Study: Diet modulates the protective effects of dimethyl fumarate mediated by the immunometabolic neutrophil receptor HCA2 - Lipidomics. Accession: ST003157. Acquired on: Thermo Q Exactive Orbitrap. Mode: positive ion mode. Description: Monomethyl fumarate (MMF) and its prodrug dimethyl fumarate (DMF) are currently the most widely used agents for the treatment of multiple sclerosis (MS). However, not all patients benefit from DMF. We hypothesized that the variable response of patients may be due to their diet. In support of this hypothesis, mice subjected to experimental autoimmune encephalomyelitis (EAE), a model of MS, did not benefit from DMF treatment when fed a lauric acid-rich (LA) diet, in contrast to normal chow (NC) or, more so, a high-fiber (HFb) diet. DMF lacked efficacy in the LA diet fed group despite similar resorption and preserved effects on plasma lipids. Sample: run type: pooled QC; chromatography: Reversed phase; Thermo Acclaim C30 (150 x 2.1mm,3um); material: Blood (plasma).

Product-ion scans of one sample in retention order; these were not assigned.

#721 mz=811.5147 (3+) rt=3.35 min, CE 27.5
<peaks>
[177.113:17.8]
[265.495:8.2]
[295.502:7.3]
[309.280:100.0]
[310.283:18.9]
[493.549:8.6]
[2362.710:12.5]
</peaks>

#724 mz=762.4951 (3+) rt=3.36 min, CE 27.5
<peaks>
[177.112:15.1]
[239.151:4.0]
[283.176:3.2]
[309.279:100.0]
[310.283:11.2]
[621.346:4.0]
[904.049:4.1]
</peaks>

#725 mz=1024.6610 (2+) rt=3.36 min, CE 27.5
<peaks>
[177.114:9.8]
[184.074:36.5]
[193.542:9.6]
[196.910:10.0]
[262.766:10.7]
[309.280:100.0]
[359.021:14.4]
[485.265:26.3]
[486.270:17.1]
[496.346:38.6]
[527.848:16.6]
[529.406:38.3]
[544.336:18.4]
[730.605:13.6]
[957.417:14.3]
[1305.987:14.1]
[1529.334:15.1]
</peaks>

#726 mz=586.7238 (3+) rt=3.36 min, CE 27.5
<peaks>
[124.910:22.8]
[127.263:26.0]
[139.418:24.6]
[163.158:25.4]
[199.476:30.8]
[209.355:32.6]
[251.889:33.3]
[261.335:30.4]
[286.805:35.4]
[382.670:34.7]
[410.100:36.3]
[440.494:39.6]
[459.180:40.7]
[459.248:100.0]
[561.074:42.2]
[569.472:46.3]
[1362.362:50.4]
[1465.776:44.8]
[1526.039:49.7]
[1705.637:55.4]
</peaks>

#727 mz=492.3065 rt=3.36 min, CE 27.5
<peaks>
[79.043:25.3]
[91.950:100.0]
[104.994:24.7]
[146.982:54.2]
[149.915:28.9]
[296.189:27.1]
[345.842:29.9]
[473.860:30.6]
[492.310:75.6]
</peaks>

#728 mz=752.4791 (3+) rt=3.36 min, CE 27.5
<peaks>
[155.071:10.8]
[170.060:10.2]
[172.905:9.0]
[175.097:10.2]
[176.212:11.6]
[177.113:25.6]
[242.157:11.1]
[283.180:13.8]
[309.280:100.0]
[309.308:10.8]
[310.284:25.3]
[327.199:14.6]
[428.718:15.7]
[844.422:14.8]
</peaks>

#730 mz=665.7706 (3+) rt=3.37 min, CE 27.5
<peaks>
[260.217:13.7]
[260.511:11.4]
[260.829:12.2]
[283.264:100.0]
[360.894:13.4]
[461.237:12.9]
[696.799:15.4]
[804.284:15.5]
[1005.630:17.2]
[1060.388:16.6]
[1231.636:17.3]
[1550.577:18.4]
</peaks>

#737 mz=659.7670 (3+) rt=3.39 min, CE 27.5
<peaks>
[175.096:4.7]
[177.114:14.9]
[199.098:3.1]
[221.139:3.8]
[239.152:3.2]
[247.242:4.1]
[283.175:6.4]
[283.264:14.8]
[309.280:100.0]
[310.282:22.1]
[326.974:3.1]
[327.205:4.6]
[371.226:3.6]
[375.206:4.3]
[415.255:4.7]
[483.237:3.5]
[524.276:6.9]
</peaks>

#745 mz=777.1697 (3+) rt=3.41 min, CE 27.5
<peaks>
[177.112:15.0]
[181.998:4.9]
[201.675:4.9]
[309.280:100.0]
[310.282:21.4]
[355.712:7.8]
[453.848:7.6]
[509.396:7.3]
[857.877:8.9]
[891.288:9.4]
[919.545:7.9]
[1315.511:9.0]
[1385.152:10.6]
</peaks>

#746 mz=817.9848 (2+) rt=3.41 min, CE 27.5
<peaks>
[113.060:4.8]
[131.070:11.0]
[133.086:100.0]
[134.089:6.9]
[137.060:5.8]
[140.586:3.5]
[155.071:7.8]
[163.077:3.9]
[175.097:5.6]
[177.112:27.0]
[221.140:7.6]
[236.139:6.9]
[273.995:5.2]
[309.280:59.8]
[310.284:18.3]
[322.746:5.0]
[328.793:5.2]
[386.766:5.9]
[391.979:6.6]
[525.039:5.8]
</peaks>

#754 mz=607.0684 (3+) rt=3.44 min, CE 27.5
<peaks>
[141.993:45.8]
[149.898:48.7]
[154.976:51.0]
[283.264:73.7]
[372.517:70.7]
[447.154:99.0]
[671.614:100.0]
[801.850:85.0]
[1229.015:92.5]
</peaks>

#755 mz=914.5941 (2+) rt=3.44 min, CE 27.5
<peaks>
[131.070:3.5]
[133.086:38.2]
[177.113:11.9]
[283.176:3.6]
[309.280:100.0]
[310.282:3.5]
[419.227:3.2]
</peaks>

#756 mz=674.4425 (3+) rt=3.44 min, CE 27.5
<peaks>
[177.113:16.4]
[283.265:3.4]
[309.280:100.0]
[310.283:18.7]
</peaks>

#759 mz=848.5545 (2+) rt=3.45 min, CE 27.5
<peaks>
[131.070:4.6]
[133.086:55.4]
[137.060:4.7]
[155.070:4.2]
[175.097:5.2]
[177.113:18.7]
[239.150:4.2]
[243.123:3.0]
[287.150:4.0]
[309.280:100.0]
[310.284:3.7]
[327.202:3.4]
[331.178:3.8]
[375.203:3.6]
[419.229:4.1]
</peaks>

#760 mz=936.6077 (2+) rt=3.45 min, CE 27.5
<peaks>
[131.070:4.2]
[133.086:32.7]
[175.097:3.3]
[177.113:11.8]
[309.280:100.0]
[310.283:19.4]
[419.228:3.4]
</peaks>

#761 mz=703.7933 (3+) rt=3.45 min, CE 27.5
<peaks>
[177.113:13.2]
[283.175:4.3]
[309.280:100.0]
[310.283:20.0]
[327.204:3.1]
</peaks>

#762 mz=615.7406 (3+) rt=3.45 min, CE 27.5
<peaks>
[133.086:33.9]
[139.802:9.1]
[151.961:9.9]
[167.506:11.4]
[224.494:12.7]
[245.126:13.4]
[283.265:32.2]
[309.279:100.0]
[338.426:16.3]
[572.027:18.8]
[849.116:19.0]
[1326.815:18.4]
[1329.242:21.8]
</peaks>

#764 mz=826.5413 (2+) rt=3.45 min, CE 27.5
<peaks>
[131.070:5.9]
[133.086:68.8]
[137.060:4.5]
[155.070:5.4]
[175.097:4.9]
[177.113:25.3]
[199.097:3.7]
[221.139:3.0]
[239.151:4.0]
[243.124:4.4]
[283.177:5.5]
[309.280:100.0]
[310.282:4.3]
[331.175:3.8]
[371.230:3.4]
[375.203:5.0]
[419.230:3.6]
</peaks>

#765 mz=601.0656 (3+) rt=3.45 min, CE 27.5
<peaks>
[133.086:85.0]
[133.263:32.1]
[161.486:38.6]
[210.720:50.6]
[283.264:100.0]
[309.279:83.3]
[322.947:60.1]
[418.053:55.3]
[670.787:70.5]
</peaks>

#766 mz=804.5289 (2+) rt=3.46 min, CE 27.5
<peaks>
[111.044:7.9]
[113.060:4.2]
[131.070:7.3]
[133.086:100.0]
[137.060:5.6]
[155.071:5.4]
[175.097:6.6]
[177.113:25.1]
[195.124:6.5]
[199.097:4.5]
[201.113:3.3]
[221.140:4.8]
[239.149:6.8]
[243.123:5.1]
[283.176:6.1]
[287.150:3.6]
[309.280:79.4]
[310.282:6.1]
[327.204:9.0]
[331.177:5.8]
[375.200:4.3]
[419.229:5.0]
[463.257:4.2]
[1430.857:3.2]
[1510.820:3.4]
</peaks>

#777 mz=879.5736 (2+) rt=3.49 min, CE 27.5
<peaks>
[133.086:20.9]
[171.617:5.6]
[177.111:6.3]
[245.526:6.4]
[265.651:6.5]
[283.264:100.0]
[284.267:21.2]
[309.281:7.8]
[395.356:7.5]
[486.656:9.2]
[760.393:10.1]
[1259.144:10.0]
</peaks>

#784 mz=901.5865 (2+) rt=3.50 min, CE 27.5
<peaks>
[133.086:15.7]
[208.136:10.6]
[234.845:9.7]
[283.263:100.0]
[284.268:19.0]
[478.388:12.7]
[560.952:13.5]
[582.410:12.8]
[607.958:11.5]
[699.597:12.8]
[936.339:17.9]
</peaks>

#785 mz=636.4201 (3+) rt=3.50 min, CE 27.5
<peaks>
[132.586:11.9]
[133.085:15.1]
[154.901:13.9]
[184.074:100.0]
[231.592:20.1]
[283.264:34.3]
[396.323:20.1]
[400.865:21.0]
[439.181:18.4]
[448.970:18.6]
[770.850:23.1]
[913.234:25.4]
[1897.652:31.5]
</peaks>

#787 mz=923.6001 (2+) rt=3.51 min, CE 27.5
<peaks>
[133.086:27.1]
[170.567:17.4]
[177.113:18.5]
[273.359:19.5]
[283.265:100.0]
[529.682:28.8]
[535.484:29.7]
[547.118:25.1]
[763.079:27.4]
[1218.389:33.5]
[1531.240:31.2]
</peaks>

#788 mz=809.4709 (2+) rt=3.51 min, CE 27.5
<peaks>
[124.330:15.9]
[133.086:77.1]
[133.509:16.5]
[177.114:23.6]
[191.210:21.9]
[234.340:24.5]
[242.762:23.7]
[290.991:31.1]
[294.757:24.1]
[309.280:100.0]
[399.943:27.5]
[703.896:33.6]
[736.785:30.7]
[1297.119:34.5]
[1309.111:39.0]
</peaks>

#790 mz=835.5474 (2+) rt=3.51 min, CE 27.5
<peaks>
[133.086:25.8]
[157.218:3.8]
[177.113:5.4]
[217.698:4.4]
[267.932:4.6]
[283.264:100.0]
[283.294:8.5]
[331.543:5.8]
[1371.913:6.6]
</peaks>

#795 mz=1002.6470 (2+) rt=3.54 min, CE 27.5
<peaks>
[177.112:9.8]
[179.238:6.7]
[234.243:6.8]
[262.812:7.3]
[265.734:7.6]
[309.280:100.0]
[310.283:18.1]
[905.685:9.9]
[953.125:11.2]
[1528.052:11.1]
</peaks>

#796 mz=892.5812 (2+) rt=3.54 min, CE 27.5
<peaks>
[133.086:28.2]
[177.113:8.7]
[309.280:100.0]
[310.282:4.1]
</peaks>

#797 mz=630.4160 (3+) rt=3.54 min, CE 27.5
<peaks>
[133.086:42.2]
[177.112:13.3]
[209.037:3.9]
[214.349:3.8]
[219.528:3.7]
[220.624:4.3]
[232.981:3.8]
[239.151:6.0]
[283.177:8.0]
[309.280:100.0]
[310.283:13.8]
[817.465:7.0]
[1420.055:6.8]
</peaks>

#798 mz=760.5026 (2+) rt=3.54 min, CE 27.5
<peaks>
[111.045:7.3]
[113.060:5.9]
[131.071:7.1]
[133.086:100.0]
[137.060:6.0]
[155.071:7.8]
[175.097:5.6]
[177.113:26.4]
[184.075:3.8]
[199.098:4.3]
[201.113:3.2]
[239.149:4.7]
[243.123:4.2]
[283.177:4.0]
[287.149:6.4]
[303.578:3.2]
[309.280:68.5]
[310.281:3.5]
[327.200:4.9]
[375.201:4.2]
[409.599:3.3]
</peaks>
